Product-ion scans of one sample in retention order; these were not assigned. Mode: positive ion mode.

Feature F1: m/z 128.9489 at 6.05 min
[55.055,404]
[55.935,846]
[69.070,512]
[69.934,293]
[70.942,86]
[70.958,77]
[73.065,93]
[83.085,500]
[87.943,352]
[88.967,121]
[105.950,343]
[111.076,93]
[123.964,141]
[128.949,1000]

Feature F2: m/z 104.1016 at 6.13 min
[58.065,108]
[60.081,260]
[97.003,12]
[104.102,1000]

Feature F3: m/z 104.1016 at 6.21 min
[58.065,101]
[60.081,255]
[78.997,9]
[97.003,14]
[104.102,1000]

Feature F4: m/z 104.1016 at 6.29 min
[58.065,131]
[59.073,9]
[60.081,248]
[78.997,8]
[97.003,13]
[104.102,1000]

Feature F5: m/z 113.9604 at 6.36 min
[55.055,36]
[67.054,54]
[68.050,72]
[69.070,449]
[71.086,35]
[72.081,50]
[72.937,1000]
[79.054,599]
[86.059,61]
[86.095,50]
[90.945,153]
[96.077,427]
[97.061,127]
[113.960,117]

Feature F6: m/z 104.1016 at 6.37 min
[58.065,127]
[60.081,242]
[97.003,14]
[104.102,1000]

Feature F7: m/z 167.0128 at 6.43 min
[70.065,189]
[72.081,75]
[84.080,82]
[84.958,1000]
[96.041,40]
[102.965,119]
[108.040,599]
[125.984,31]
[150.091,599]

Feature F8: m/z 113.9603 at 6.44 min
[55.055,31]
[67.054,57]
[68.050,61]
[69.070,341]
[71.086,42]
[72.081,57]
[72.937,1000]
[79.054,453]
[86.059,62]
[86.095,33]
[90.945,185]
[96.077,302]
[97.061,134]
[113.960,75]

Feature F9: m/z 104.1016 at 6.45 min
[58.065,113]
[60.081,226]
[97.003,12]
[104.102,1000]

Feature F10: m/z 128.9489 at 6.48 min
[55.055,378]
[55.935,944]
[59.049,65]
[69.070,464]
[69.934,291]
[70.942,74]
[73.065,95]
[83.085,395]
[87.943,397]
[88.966,133]
[105.950,386]
[111.076,64]
[123.964,199]
[128.949,1000]

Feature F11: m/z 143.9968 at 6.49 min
[58.943,190]
[69.070,159]
[74.060,84]
[75.945,108]
[84.958,600]
[85.027,188]
[88.074,115]
[98.056,163]
[98.067,767]
[102.951,94]
[114.953,273]
[115.961,130]
[116.968,1000]
[117.976,155]

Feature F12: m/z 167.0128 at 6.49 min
[70.065,322]
[72.081,122]
[82.065,33]
[84.080,279]
[84.958,687]
[96.041,52]
[102.965,55]
[108.040,1000]
[125.984,30]
[132.080,48]
[149.107,48]
[150.091,1000]

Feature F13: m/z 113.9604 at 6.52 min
[55.055,59]
[67.054,41]
[68.050,91]
[69.070,377]
[71.086,44]
[72.081,91]
[72.937,1000]
[79.054,466]
[86.059,35]
[86.095,55]
[90.945,156]
[96.077,361]
[97.061,116]
[113.960,108]

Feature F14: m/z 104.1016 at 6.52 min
[58.065,121]
[60.081,237]
[78.997,8]
[97.003,15]
[104.102,1000]

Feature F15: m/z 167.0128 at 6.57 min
[70.065,63]
[72.081,41]
[84.080,82]
[84.958,1000]
[102.965,90]
[108.040,201]
[125.984,39]
[150.091,189]

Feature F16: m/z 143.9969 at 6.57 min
[58.943,182]
[69.070,101]
[70.065,90]
[84.080,115]
[84.958,536]
[88.074,110]
[98.056,319]
[98.067,1000]
[98.957,101]
[114.953,133]
[115.961,109]
[116.968,744]
[117.976,170]
[126.090,103]

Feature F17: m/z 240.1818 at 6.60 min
[70.065,1000]
[112.083,525]
[240.182,180]

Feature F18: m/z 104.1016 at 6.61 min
[58.065,112]
[60.081,252]
[78.997,9]
[97.003,14]
[104.102,1000]

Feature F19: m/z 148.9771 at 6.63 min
[65.039,248]
[70.059,161]
[79.054,171]
[93.067,356]
[106.982,181]
[108.040,167]
[111.040,175]
[121.026,1000]
[125.915,158]
[132.945,157]
[137.006,184]
[142.148,187]

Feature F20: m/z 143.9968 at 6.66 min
[58.943,167]
[69.070,96]
[70.065,89]
[75.945,95]
[84.080,80]
[84.958,742]
[85.027,160]
[88.074,91]
[98.056,277]
[98.067,1000]
[114.953,141]
[116.968,818]
[126.090,314]
[132.966,83]

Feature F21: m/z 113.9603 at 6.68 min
[68.050,42]
[69.070,316]
[71.086,38]
[72.081,35]
[72.937,1000]
[79.054,421]
[90.945,249]
[96.077,279]
[97.061,88]
[113.960,132]

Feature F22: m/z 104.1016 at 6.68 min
[58.065,126]
[60.081,251]
[78.997,8]
[97.003,14]
[104.102,1000]

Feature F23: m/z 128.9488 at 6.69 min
[55.055,412]
[55.935,863]
[69.070,386]
[69.934,340]
[70.942,114]
[70.958,107]
[73.065,112]
[83.085,414]
[87.943,381]
[88.966,143]
[105.950,334]
[111.076,97]
[123.964,176]
[128.949,1000]

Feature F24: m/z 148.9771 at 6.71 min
[65.039,283]
[75.990,173]
[88.918,183]
[93.066,567]
[94.062,251]
[103.049,168]
[107.044,331]
[107.901,364]
[110.843,192]
[121.026,1000]
[121.062,269]
[121.073,230]
[130.965,311]
[136.981,167]

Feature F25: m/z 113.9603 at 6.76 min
[55.018,39]
[55.055,54]
[68.050,55]
[69.070,310]
[71.086,39]
[72.081,48]
[72.937,1000]
[79.054,455]
[86.095,38]
[90.945,228]
[96.077,294]
[97.061,135]
[113.960,118]

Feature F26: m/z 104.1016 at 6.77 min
[58.065,142]
[60.081,241]
[97.003,16]
[104.102,1000]

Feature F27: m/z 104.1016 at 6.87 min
[58.065,175]
[60.081,251]
[97.003,15]
[104.102,1000]

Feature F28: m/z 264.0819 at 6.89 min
[62.982,19]
[134.018,379]
[152.030,30]
[162.014,20]
[190.009,58]
[192.061,20]
[216.061,148]
[246.071,298]
[264.082,1000]

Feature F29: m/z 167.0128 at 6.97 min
[84.958,1000]
[102.965,75]
[125.984,35]
[140.034,317]

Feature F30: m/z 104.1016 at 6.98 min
[58.065,119]
[60.081,240]
[78.997,8]
[97.003,14]
[104.102,1000]

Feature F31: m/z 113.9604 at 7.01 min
[55.018,38]
[67.054,52]
[68.050,57]
[69.070,386]
[72.081,74]
[72.937,1000]
[79.054,519]
[86.095,60]
[90.945,205]
[96.077,333]
[97.061,83]
[113.960,142]

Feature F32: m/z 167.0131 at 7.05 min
[84.959,442]
[94.025,45]
[104.008,46]
[122.021,144]
[140.034,1000]

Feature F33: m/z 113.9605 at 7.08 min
[55.055,33]
[67.054,39]
[68.050,111]
[69.070,362]
[71.086,45]
[72.081,46]
[72.937,1000]
[79.054,504]
[86.095,40]
[90.945,219]
[96.077,312]
[97.061,119]
[113.960,138]

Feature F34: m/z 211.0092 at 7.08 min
[69.070,93]
[73.040,73]
[84.080,40]
[85.038,329]
[86.095,72]
[96.077,144]
[113.030,48]
[113.103,320]
[141.102,1000]
[167.019,164]
[169.097,134]
[187.917,65]
[205.927,40]
[211.009,915]

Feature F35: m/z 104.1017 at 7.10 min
[58.065,110]
[60.081,239]
[97.003,11]
[104.102,1000]

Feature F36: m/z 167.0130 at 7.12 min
[84.959,1000]
[102.965,80]
[122.021,31]
[125.985,47]
[140.034,290]

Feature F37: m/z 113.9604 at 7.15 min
[55.055,39]
[68.050,62]
[69.070,286]
[72.081,60]
[72.937,1000]
[79.054,428]
[86.095,39]
[90.945,192]
[96.077,339]
[97.061,117]
[113.960,97]

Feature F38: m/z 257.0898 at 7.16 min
[70.065,61]
[72.081,79]
[84.080,125]
[85.075,103]
[86.095,51]
[99.087,41]
[114.088,75]
[127.035,724]
[140.068,258]
[143.118,53]
[199.163,60]
[225.123,69]
[239.139,69]
[257.090,1000]

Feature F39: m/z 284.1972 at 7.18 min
[70.065,35]
[72.045,33]
[72.081,91]
[84.080,24]
[100.071,24]
[112.108,20]
[114.088,128]
[122.057,20]
[139.087,60]
[157.134,18]
[171.113,162]
[171.149,19]
[252.171,24]
[284.197,1000]

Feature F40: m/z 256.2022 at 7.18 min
[72.045,29]
[72.081,78]
[84.080,27]
[84.959,23]
[85.075,128]
[99.087,32]
[100.071,13]
[114.088,132]
[125.106,15]
[143.118,166]
[158.928,27]
[198.160,133]
[232.928,26]
[256.202,1000]

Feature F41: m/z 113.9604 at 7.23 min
[55.055,47]
[67.054,34]
[68.050,64]
[69.070,312]
[72.081,62]
[72.937,1000]
[79.054,460]
[86.095,39]
[90.945,176]
[96.077,361]
[97.061,133]
[113.960,128]

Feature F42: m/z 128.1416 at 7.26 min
[55.055,344]
[55.935,41]
[82.065,35]
[83.085,708]
[86.059,26]
[86.095,30]
[86.954,59]
[86.962,25]
[110.028,52]
[128.142,1000]

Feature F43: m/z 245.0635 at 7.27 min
[70.065,45]
[72.081,40]
[84.080,55]
[86.095,84]
[87.090,21]
[100.071,28]
[125.069,39]
[181.097,257]
[185.165,19]
[213.051,17]
[213.123,20]
[221.931,22]
[227.139,17]
[245.063,1000]

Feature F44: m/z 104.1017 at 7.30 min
[58.066,102]
[60.081,246]
[97.003,10]
[104.102,1000]

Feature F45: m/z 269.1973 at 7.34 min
[70.065,66]
[72.045,46]
[100.071,1000]
[112.072,42]
[114.088,232]
[157.134,310]
[242.186,747]

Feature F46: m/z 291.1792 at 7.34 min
[70.065,63]
[100.071,931]
[112.072,42]
[114.088,276]
[157.134,327]
[193.131,46]
[242.186,357]
[264.168,427]
[291.179,1000]

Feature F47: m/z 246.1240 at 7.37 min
[56.050,52]
[68.050,37]
[106.061,100]
[128.069,67]
[130.064,40]
[145.076,57]
[157.076,360]
[158.084,33]
[159.092,902]
[185.071,401]
[186.103,35]
[187.087,60]
[217.097,1000]
[246.124,604]

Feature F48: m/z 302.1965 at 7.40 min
[62.060,62]
[81.069,116]
[84.080,79]
[86.095,33]
[102.086,1000]
[123.114,235]
[128.105,32]
[302.196,560]

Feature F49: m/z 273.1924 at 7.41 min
[72.081,85]
[100.071,291]
[113.067,112]
[114.088,55]
[155.118,966]
[172.145,177]
[214.155,1000]
[230.187,284]
[256.166,61]
[273.192,80]

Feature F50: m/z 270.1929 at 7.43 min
[60.056,35]
[70.065,56]
[86.095,79]
[98.056,159]
[100.071,58]
[114.088,30]
[138.128,32]
[141.102,46]
[166.123,49]
[183.149,352]
[211.144,662]
[243.190,41]
[253.166,117]
[270.193,1000]

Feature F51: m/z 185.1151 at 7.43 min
[84.959,76]
[98.056,129]
[100.071,83]
[114.953,117]
[115.961,68]
[116.969,127]
[117.976,48]
[125.106,210]
[126.090,1000]
[132.966,43]
[143.118,131]
[161.970,37]
[185.115,383]

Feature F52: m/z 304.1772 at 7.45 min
[60.056,38]
[70.065,52]
[91.052,89]
[98.056,271]
[120.078,133]
[172.112,61]
[175.087,69]
[200.107,149]
[208.883,25]
[217.134,344]
[244.145,34]
[245.129,699]
[287.151,136]
[304.177,1000]

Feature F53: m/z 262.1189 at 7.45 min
[106.061,40]
[130.064,49]
[147.092,68]
[157.076,385]
[175.087,43]
[185.071,415]
[217.097,1000]
[262.118,180]

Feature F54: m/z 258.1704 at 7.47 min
[58.066,972]
[81.069,145]
[84.080,71]
[123.114,268]
[140.144,46]
[258.170,1000]

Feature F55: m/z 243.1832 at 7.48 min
[57.070,203]
[70.065,151]
[81.069,222]
[84.080,242]
[85.064,213]
[98.092,117]
[98.980,144]
[102.086,953]
[123.114,332]
[145.050,202]
[157.134,142]
[193.139,1000]
[202.108,350]
[243.183,335]

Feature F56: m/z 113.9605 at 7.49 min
[55.055,59]
[68.050,75]
[69.070,431]
[70.065,83]
[71.086,42]
[72.081,64]
[72.937,1000]
[79.054,593]
[82.065,119]
[86.095,59]
[90.945,256]
[96.077,412]
[97.061,125]
[113.960,138]

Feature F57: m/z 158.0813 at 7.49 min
[53.039,377]
[55.018,81]
[70.065,100]
[72.081,31]
[81.033,45]
[84.080,38]
[95.046,298]
[98.056,1000]
[105.040,111]
[130.064,49]
[141.001,285]
[158.081,305]

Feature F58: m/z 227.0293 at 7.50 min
[62.982,61]
[70.065,159]
[84.080,33]
[86.095,23]
[90.974,256]
[100.071,20]
[112.083,77]
[141.102,14]
[158.964,27]
[181.024,38]
[195.113,36]
[209.128,18]
[213.087,111]
[227.029,1000]

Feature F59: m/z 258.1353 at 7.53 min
[58.066,131]
[70.065,1000]
[100.071,69]
[112.083,351]
[123.114,48]
[230.186,41]

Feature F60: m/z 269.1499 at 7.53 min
[71.049,44]
[123.065,32]
[191.118,80]
[204.090,155]
[206.105,44]
[219.113,39]
[222.100,269]
[237.124,1000]
[269.150,385]

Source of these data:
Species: Caenorhabditis elegans
Instrument: Q Exactive HF
Sample: genotype: cest-33 mutant; material: worm body (endo-metabolome); method: positive ion mode
Project: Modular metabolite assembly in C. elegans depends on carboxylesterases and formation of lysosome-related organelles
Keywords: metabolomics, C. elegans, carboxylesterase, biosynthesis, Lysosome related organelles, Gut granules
